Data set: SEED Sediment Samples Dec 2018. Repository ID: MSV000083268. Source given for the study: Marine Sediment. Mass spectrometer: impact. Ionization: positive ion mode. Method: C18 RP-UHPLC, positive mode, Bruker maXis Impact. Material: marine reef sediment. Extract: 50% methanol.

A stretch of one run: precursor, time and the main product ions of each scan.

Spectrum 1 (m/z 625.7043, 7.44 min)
over 30%: 622.028, 623.031, 625.703
10 to 30%: 540.005, 624.034
up to 10%: 226.949, 287.949, 290.927, 351.957, 393.972, 413.978, 415.977, 455.987, 457.986, 475.995, 476.997, 477.986, 478.992, 541.009, 558.016, 559.021, 581.346

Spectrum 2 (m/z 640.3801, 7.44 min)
over 30%: 640.380
up to 10%: 73.028, 90.976, 133.088, 227.204, 307.265, 546.955, 596.019, 596.361, 596.690, 602.362, 603.363, 613.341, 637.397

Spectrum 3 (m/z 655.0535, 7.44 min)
over 30%: 655.055
10 to 30%: 610.694, 611.033
up to 10%: 133.084, 166.089, 177.113, 200.951, 227.199, 264.923, 307.264, 336.924, 525.287, 569.324, 611.363, 611.698, 624.366, 652.384

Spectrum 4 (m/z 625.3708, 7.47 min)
over 30%: 622.029
10 to 30%: 540.006, 623.032, 625.370
up to 10%: 393.969, 413.976, 455.988, 475.992, 477.990, 541.010, 558.017

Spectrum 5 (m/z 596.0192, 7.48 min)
over 30%: 596.019
up to 10%: 89.060, 109.104, 133.087, 200.961, 227.199, 307.262, 308.265, 319.220, 321.242, 437.249, 481.256, 493.264, 525.292, 551.999, 552.324, 558.852, 559.346, 569.310, 581.337, 592.859, 594.354

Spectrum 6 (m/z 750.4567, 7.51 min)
over 30%: 750.455
up to 10%: 89.059, 133.086, 177.113, 226.950, 289.881, 307.264, 308.264, 309.278, 684.414, 747.481

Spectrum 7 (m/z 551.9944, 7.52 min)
over 30%: 551.992
up to 10%: 89.059, 128.956, 177.114, 227.199, 307.264, 514.810, 519.334, 519.829, 548.830, 549.987

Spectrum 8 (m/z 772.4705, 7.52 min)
over 30%: 772.469
up to 10%: 89.059, 133.086, 158.966, 226.948, 307.263, 308.268, 481.266, 706.429, 706.934, 707.427, 754.112, 768.783, 769.453

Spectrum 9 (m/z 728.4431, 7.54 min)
over 30%: 728.442
up to 10%: 89.058, 95.086, 133.085, 177.110, 307.263, 308.267, 309.282, 662.400, 662.905, 709.426, 725.432

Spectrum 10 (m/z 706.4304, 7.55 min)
over 30%: 706.429
up to 10%: 89.060, 133.087, 177.110, 307.262, 308.267, 309.279, 640.384, 670.393, 670.911, 703.418

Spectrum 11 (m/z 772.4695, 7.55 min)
over 30%: 772.469
10 to 30%: 255.231
up to 10%: 89.059, 133.085, 158.963, 177.109, 226.952, 256.235, 307.259, 507.271, 706.428, 706.927, 707.434, 724.445, 753.449, 769.457, 769.951, 770.475

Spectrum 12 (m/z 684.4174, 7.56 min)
over 30%: 684.416
up to 10%: 89.061, 95.086, 109.100, 123.118, 133.087, 177.113, 200.953, 216.923, 226.950, 227.201, 307.261, 308.266, 507.271, 618.378, 648.890, 665.393, 666.063, 681.067, 681.405, 681.902, 682.409

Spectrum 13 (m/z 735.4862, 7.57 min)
over 30%: 735.487
up to 10%: 507.270, 706.429, 706.934

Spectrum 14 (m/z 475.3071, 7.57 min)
over 30%: 475.305
up to 10%: 200.948

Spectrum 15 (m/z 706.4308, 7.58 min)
over 30%: 706.430
up to 10%: 80.948, 89.061, 128.953, 133.084, 135.111, 226.954, 307.260, 310.928, 437.188, 507.272, 640.388, 640.892, 641.389, 643.996, 680.738, 703.447

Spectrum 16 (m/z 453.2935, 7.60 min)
over 30%: 453.293, 453.793

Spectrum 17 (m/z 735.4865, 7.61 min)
over 30%: 735.486
10 to 30%: 706.430, 706.933
up to 10%: 216.922, 218.920, 226.946, 305.254, 307.257, 326.900, 691.079, 733.451, 733.950

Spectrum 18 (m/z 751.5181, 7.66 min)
over 30%: 751.518
up to 10%: 750.456, 750.958

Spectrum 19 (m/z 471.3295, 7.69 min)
over 30%: 471.330
up to 10%: 80.949, 200.950, 468.337

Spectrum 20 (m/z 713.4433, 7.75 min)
over 30%: 713.443
up to 10%: 90.978, 133.088, 158.964, 200.952, 226.951, 281.249, 283.266, 284.268, 308.262, 523.365, 650.414, 711.466

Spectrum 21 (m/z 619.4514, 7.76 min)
over 30%: 619.450
up to 10%: 289.948, 290.937, 331.961, 351.967, 393.975, 413.986, 415.980, 455.998, 457.994, 476.003, 478.000, 540.017, 541.018, 558.027, 596.704, 597.036, 597.369

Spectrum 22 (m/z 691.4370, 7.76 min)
over 30%: 691.437
up to 10%: 89.062, 90.979, 95.087, 132.989, 133.088, 158.966, 177.111, 216.925, 226.954, 283.272, 307.273, 309.285, 437.205, 439.197, 626.723, 670.089, 670.729, 688.448, 689.425

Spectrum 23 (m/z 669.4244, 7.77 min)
over 30%: 669.423
up to 10%: 144.079, 200.955, 283.268, 307.270, 626.055, 626.385, 667.405, 667.456

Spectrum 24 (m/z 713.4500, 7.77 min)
over 30%: 647.412, 647.913, 713.451
10 to 30%: 648.415
up to 10%: 307.271, 648.468, 711.458

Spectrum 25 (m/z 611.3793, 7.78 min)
over 30%: 609.407, 611.379
10 to 30%: 200.958, 278.250
up to 10%: 89.060, 216.918, 279.253, 307.267, 308.280, 309.283, 353.272, 437.247, 567.340, 567.682, 568.019, 581.374, 607.901

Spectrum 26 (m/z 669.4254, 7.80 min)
over 30%: 669.425
10 to 30%: 200.956, 603.386, 603.885
up to 10%: 158.966, 216.924, 307.270, 326.904, 336.934, 505.283, 603.329, 604.376, 604.896, 667.428

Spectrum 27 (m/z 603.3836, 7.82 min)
over 30%: 603.384
up to 10%: 307.269

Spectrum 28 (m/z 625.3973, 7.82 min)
over 30%: 622.041, 625.397
10 to 30%: 540.017, 623.044
up to 10%: 393.978, 476.005, 477.999, 541.019, 558.028, 559.353

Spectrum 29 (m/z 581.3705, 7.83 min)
over 30%: 581.370
up to 10%: 307.269

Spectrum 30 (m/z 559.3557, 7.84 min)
over 30%: 559.355
up to 10%: 133.090, 307.269
